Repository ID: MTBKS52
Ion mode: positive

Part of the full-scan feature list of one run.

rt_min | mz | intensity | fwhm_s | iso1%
0.71 | 642.888 | 8.6e1 | 3 | -
0.71 | 202.974 | 7.3e1 | 4 | -
0.71 | 700.800 | 6.7e1 | 3 | -
0.71 | 527.880 | 5.6e1 | 3 | -
0.71 | 412.932 | 5.6e1 | 4 | -
0.71 | 702.796 | 5.1e1 | 3 | -
0.72 | 639.890 | 1.3e2 | 3 | -
0.72 | 151.038 | 1.1e2 | 4 | -
0.72 | 183.967 | 8.0e1 | 4 | -
0.73 | 147.055 | 5.8e1 | 4 | -
0.77 | 510.788 | 2.9e2 | 3 | -
0.77 | 594.754 | 1.1e2 | 4 | -
0.77 | 1168.502 | 5.3e1 | 3 | -
0.78 | 274.877 | 6.3e2 | 3 | -
0.78 | 846.631 | 1.3e2 | 3 | -
0.78 | 762.669 | 1.1e2 | 3 | -
0.78 | 512.786 | 1.1e2 | 4 | -
0.78 | 746.703 | 6.4e1 | 3 | -
0.78 | 1048.531 | 5.0e1 | 3 | -
0.79 | 290.847 | 2.4e3 | 2 | -
0.79 | 206.883 | 1.5e3 | 3 | -
0.79 | 122.924 | 9.7e2 | 4 | -
0.79 | 292.850 | 8.5e2 | 3 | -
0.79 | 542.732 | 8.2e2 | 3 | -
0.79 | 458.772 | 6.9e2 | 3 | -
0.79 | 526.760 | 6.0e2 | 3 | -
0.79 | 442.800 | 4.6e2 | 3 | -
0.79 | 544.733 | 4.2e2 | 4 | -
0.79 | 460.771 | 3.4e2 | 4 | -
0.79 | 528.758 | 2.9e2 | 3 | -
0.79 | 190.915 | 2.4e2 | 3 | -
0.79 | 124.925 | 2.1e2 | 3 | -
0.79 | 610.721 | 1.9e2 | 2 | -
0.79 | 444.797 | 1.9e2 | 3 | -
0.79 | 426.826 | 1.8e2 | 3 | -
0.79 | 694.683 | 1.6e2 | 3 | -
0.79 | 276.877 | 1.5e2 | 3 | -
0.79 | 678.710 | 1.3e2 | 3 | -
0.79 | 862.602 | 1.2e2 | 2 | -
0.79 | 626.697 | 1.1e2 | 2 | -
